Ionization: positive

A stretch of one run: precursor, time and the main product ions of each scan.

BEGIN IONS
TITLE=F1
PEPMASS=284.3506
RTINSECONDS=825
251.910 100
256.890 95
279.906 78
261.895 57
228.894 50
233.898 44
246.906 43
249.910 34
269.921 28
236.880 25
252.914 25
235.900 23
233.913 22
275.949 22
116.970 19
230.888 18
253.908 17
238.915 15
256.921 15
148.962 15
229.901 15
133.083 14
263.890 14
74.939 14
261.916 14
231.915 14
281.896 14
122.031 12
END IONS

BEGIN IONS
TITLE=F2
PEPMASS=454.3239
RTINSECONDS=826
313.276 100
314.274 26
313.300 14
313.327 10
436.283 9
393.239 9
282.291 7
282.300 7
184.077 6
269.177 5
282.277 5
393.261 5
320.830 5
270.061 5
309.810 5
312.820 5
216.058 5
198.049 4
275.253 4
315.285 4
437.290 4
283.284 3
270.212 3
249.271 3
202.892 3
229.042 3
241.174 3
313.063 3
END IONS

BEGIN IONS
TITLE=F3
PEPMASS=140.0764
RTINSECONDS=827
116.973 100
134.994 27
138.070 25
106.067 21
114.964 17
122.100 15
89.874 5
END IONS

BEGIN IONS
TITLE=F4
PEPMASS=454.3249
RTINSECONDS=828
313.274 100
314.283 14
314.271 12
282.280 8
436.289 8
155.011 6
436.272 5
269.162 4
315.302 3
283.285 3
END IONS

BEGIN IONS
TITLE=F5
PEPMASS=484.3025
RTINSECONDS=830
299.261 100
379.221 17
81.070 17
145.108 17
400.858 16
391.798 16
460.034 16
309.854 15
193.959 15
405.192 15
85.064 14
348.820 14
320.838 14
346.880 14
373.201 14
413.875 14
425.822 14
173.018 13
311.859 13
330.997 13
394.220 13
116.926 13
178.125 13
187.113 13
355.795 13
359.777 13
450.848 13
116.984 12
END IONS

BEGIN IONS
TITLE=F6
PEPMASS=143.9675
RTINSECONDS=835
121.968 100
116.973 98
126.993 26
84.958 25
126.003 25
104.951 24
97.080 23
86.065 22
112.026 22
118.971 18
121.980 18
117.961 17
122.981 17
133.989 16
84.965 13
140.814 13
124.070 10
117.141 8
END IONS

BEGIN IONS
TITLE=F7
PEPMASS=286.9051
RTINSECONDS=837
285.333 100
261.897 71
258.885 66
279.904 60
251.906 56
233.898 39
234.901 33
280.906 33
256.889 29
284.333 29
212.875 29
253.908 25
252.924 23
248.899 22
233.917 22
116.972 21
150.952 20
148.962 20
235.897 20
240.883 20
228.902 19
263.902 19
252.907 18
271.236 18
250.888 17
118.969 16
213.880 16
230.890 15
END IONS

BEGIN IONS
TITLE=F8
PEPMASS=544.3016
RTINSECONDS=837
457.230 100
337.274 39
195.004 29
458.240 25
439.221 24
207.998 22
199.131 18
377.265 16
414.983 15
328.817 12
468.114 12
528.273 12
444.496 11
384.055 11
397.787 11
476.705 11
309.862 10
354.938 10
117.055 10
187.038 10
280.231 10
336.158 10
365.291 10
370.126 10
464.841 10
161.023 10
439.309 10
483.231 10
END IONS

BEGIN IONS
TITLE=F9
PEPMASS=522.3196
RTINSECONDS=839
337.274 100
338.277 18
263.237 17
106.050 15
155.011 14
417.242 13
504.274 12
88.039 12
350.271 9
260.052 8
98.984 8
173.023 7
337.314 5
245.227 4
418.242 3
109.102 3
339.280 3
END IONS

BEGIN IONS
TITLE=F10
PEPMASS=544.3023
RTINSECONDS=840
457.234 100
439.225 37
207.997 25
337.273 24
120.966 15
542.311 14
430.749 13
195.006 11
440.238 10
232.006 10
458.226 9
457.212 9
460.739 8
248.906 8
457.881 8
154.070 7
350.061 7
458.771 7
495.991 7
397.871 7
412.005 7
481.792 7
497.902 7
240.003 7
177.007 6
200.141 6
364.967 6
483.305 6
END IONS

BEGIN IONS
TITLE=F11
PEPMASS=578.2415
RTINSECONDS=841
473.163 100
475.158 28
474.165 17
476.165 9
228.941 8
473.135 8
157.016 8
230.939 7
292.170 6
473.207 6
171.018 5
181.056 5
322.009 4
193.054 4
293.977 4
246.945 4
471.158 4
185.049 4
279.960 4
169.013 4
307.001 4
473.115 3
321.003 3
241.936 3
270.985 3
END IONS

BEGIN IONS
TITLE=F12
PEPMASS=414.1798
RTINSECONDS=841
229.143 100
309.107 15
309.125 14
155.011 12
355.833 12
115.965 11
133.974 11
109.104 11
385.106 10
391.813 9
351.837 9
173.123 9
81.070 8
242.032 7
322.832 7
192.003 7
260.051 7
339.845 7
254.177 7
368.975 7
230.890 7
333.839 7
349.889 7
372.923 7
106.049 7
260.886 7
347.847 7
367.812 7
END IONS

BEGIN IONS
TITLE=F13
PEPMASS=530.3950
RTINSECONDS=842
250.119 100
121.076 44
232.108 25
251.122 13
233.089 8
122.078 6
250.166 4
187.085 4
250.155 4
130.048 4
84.046 4
END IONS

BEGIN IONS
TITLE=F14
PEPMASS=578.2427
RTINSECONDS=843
473.165 100
474.167 86
475.158 36
207.071 21
473.715 17
473.210 14
475.129 13
471.153 13
545.112 13
510.330 13
477.131 12
319.983 12
205.065 12
266.892 12
289.895 11
297.311 11
474.201 11
531.676 11
238.911 11
513.034 11
533.876 11
233.902 11
237.892 11
393.725 11
465.669 11
529.700 11
534.025 11
169.020 10
END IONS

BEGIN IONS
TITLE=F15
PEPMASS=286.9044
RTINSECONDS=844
251.908 100
233.899 76
279.907 50
148.961 47
235.895 47
238.882 47
256.886 45
258.887 42
261.894 39
281.896 36
285.338 34
253.910 33
257.890 31
228.897 28
263.891 26
284.329 26
255.903 24
279.976 18
240.874 17
246.908 16
248.904 16
234.894 15
285.197 14
223.052 13
238.921 13
241.143 13
247.936 13
279.957 13
END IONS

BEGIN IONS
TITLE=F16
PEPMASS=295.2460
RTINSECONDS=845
277.217 100
99.080 87
179.144 77
161.133 65
163.113 64
151.109 62
143.093 43
91.054 42
167.107 41
177.133 41
153.128 33
133.980 29
105.071 29
157.100 28
251.909 28
95.086 27
119.083 27
147.133 26
185.130 25
247.970 24
290.873 24
137.137 23
249.966 23
149.022 22
179.155 22
288.883 21
241.194 21
81.070 20
END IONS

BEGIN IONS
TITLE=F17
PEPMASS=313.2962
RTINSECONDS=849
230.882 100
288.864 97
290.874 95
218.875 67
203.899 66
116.971 62
241.885 62
273.778 62
105.071 60
95.049 59
237.890 59
220.903 57
167.109 55
173.123 55
222.194 55
236.866 53
251.903 53
277.866 53
150.998 52
161.097 52
205.105 52
247.965 52
104.058 50
216.896 50
79.056 48
151.992 48
268.921 48
269.871 48
END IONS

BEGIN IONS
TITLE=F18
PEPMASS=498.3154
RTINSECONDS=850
313.274 100
314.280 53
451.755 26
405.881 19
161.128 16
496.337 15
280.065 14
389.934 14
330.070 13
428.924 13
376.726 13
456.178 13
345.795 12
475.656 12
289.205 12
437.146 12
450.750 12
491.711 12
106.029 12
315.288 12
338.906 12
353.123 12
375.853 12
199.133 11
216.896 11
285.119 11
313.299 11
496.437 11
END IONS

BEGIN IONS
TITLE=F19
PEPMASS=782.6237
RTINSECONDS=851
184.073 100
599.501 12
185.078 8
184.097 8
337.278 7
350.275 6
135.114 3
END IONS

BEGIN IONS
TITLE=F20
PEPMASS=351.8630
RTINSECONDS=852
286.885 100
195.127 60
288.873 51
253.910 37
217.889 35
220.896 34
219.901 33
103.080 23
208.893 23
331.828 23
119.093 21
182.882 21
306.921 21
229.872 21
238.885 21
275.869 21
222.898 20
286.869 20
228.891 19
232.869 19
130.978 19
230.901 19
293.060 19
335.289 19
270.198 18
89.063 17
115.963 17
169.879 17
END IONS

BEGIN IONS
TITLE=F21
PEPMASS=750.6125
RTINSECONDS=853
444.945 100
640.139 100
209.875 98
118.088 90
278.949 90
515.673 90
554.812 90
636.148 90
625.594 88
748.543 88
224.122 85
236.085 85
407.874 85
536.525 83
330.905 80
441.310 77
493.770 77
634.045 77
355.157 75
415.134 75
569.650 75
680.586 75
471.718 73
648.688 73
684.597 73
686.794 73
688.773 73
721.647 73
END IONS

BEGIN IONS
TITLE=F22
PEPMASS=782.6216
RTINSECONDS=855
184.073 100
599.507 17
185.073 6
337.270 4
600.506 4
350.273 4
185.086 4
86.097 3
135.117 3
END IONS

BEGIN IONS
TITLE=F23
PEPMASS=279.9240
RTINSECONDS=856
149.024 100
219.058 52
201.046 27
220.060 19
173.055 16
150.029 15
253.894 15
259.900 14
141.103 13
251.924 12
256.888 12
258.909 11
234.160 10
148.126 10
148.988 10
225.900 10
251.794 10
269.899 10
91.052 9
133.975 9
235.899 9
250.910 9
207.888 9
209.903 9
199.028 9
137.099 8
227.913 8
255.893 8
END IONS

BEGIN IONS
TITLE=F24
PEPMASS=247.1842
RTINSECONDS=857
219.177 100
219.193 61
153.982 53
177.961 47
230.888 46
181.977 43
235.900 38
165.093 32
176.997 32
135.970 29
118.963 28
120.077 28
134.962 28
142.038 28
108.975 27
180.983 27
229.891 27
231.882 27
117.070 26
120.980 26
190.969 26
234.927 26
205.884 25
229.932 25
131.086 24
150.964 24
198.984 24
118.949 23
END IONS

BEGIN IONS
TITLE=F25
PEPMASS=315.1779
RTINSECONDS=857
274.928 100
269.918 83
253.903 60
252.910 53
249.921 41
279.234 38
258.881 35
256.919 34
313.366 30
162.987 24
162.977 23
213.024 22
267.903 22
91.055 21
117.959 21
217.099 21
231.917 21
281.155 21
201.206 20
258.858 20
312.384 20
109.083 19
212.906 19
220.005 19
231.877 19
232.911 19
279.256 19
133.087 18
END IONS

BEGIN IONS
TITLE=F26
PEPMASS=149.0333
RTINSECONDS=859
121.028 100
93.033 13
122.032 11
123.965 8
111.050 7
122.043 7
111.042 7
132.128 6
121.052 5
123.043 5
109.027 4
119.064 4
112.055 4
92.049 3
END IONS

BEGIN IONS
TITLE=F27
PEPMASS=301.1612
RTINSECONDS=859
279.908 100
245.083 99
253.911 96
235.890 76
246.908 70
249.923 65
227.909 62
265.924 56
117.960 48
262.905 47
279.880 43
211.043 42
116.982 40
225.906 40
228.887 40
238.876 40
206.885 39
239.233 39
278.893 39
271.924 38
258.932 37
166.979 35
209.881 35
233.900 35
256.898 35
86.062 34
225.063 34
261.898 34
END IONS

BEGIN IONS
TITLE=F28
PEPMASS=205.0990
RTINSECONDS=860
149.024 100
149.038 18
135.971 11
150.026 8
121.029 7
118.971 6
167.028 6
134.962 6
168.974 5
118.978 5
102.971 4
200.976 4
105.073 4
182.978 4
133.969 4
135.993 4
194.034 4
102.946 4
136.047 4
151.024 4
151.987 4
177.007 4
102.959 4
116.974 4
121.042 4
75.926 3
134.979 3
148.005 3
END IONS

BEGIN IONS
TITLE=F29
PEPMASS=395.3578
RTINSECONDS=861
351.834 100
186.999 41
133.975 34
227.038 34
253.195 33
367.191 33
333.846 29
329.875 28
148.963 27
362.855 27
334.818 24
220.105 24
349.881 24
264.277 22
285.978 22
125.137 22
157.117 22
229.035 22
132.997 21
311.967 21
230.959 20
248.902 20
296.066 20
355.160 20
365.853 20
381.217 20
202.901 20
117.092 19
END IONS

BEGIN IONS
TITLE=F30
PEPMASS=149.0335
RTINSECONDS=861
121.030 100
121.041 38
122.031 13
111.044 12
93.034 11
122.040 8
END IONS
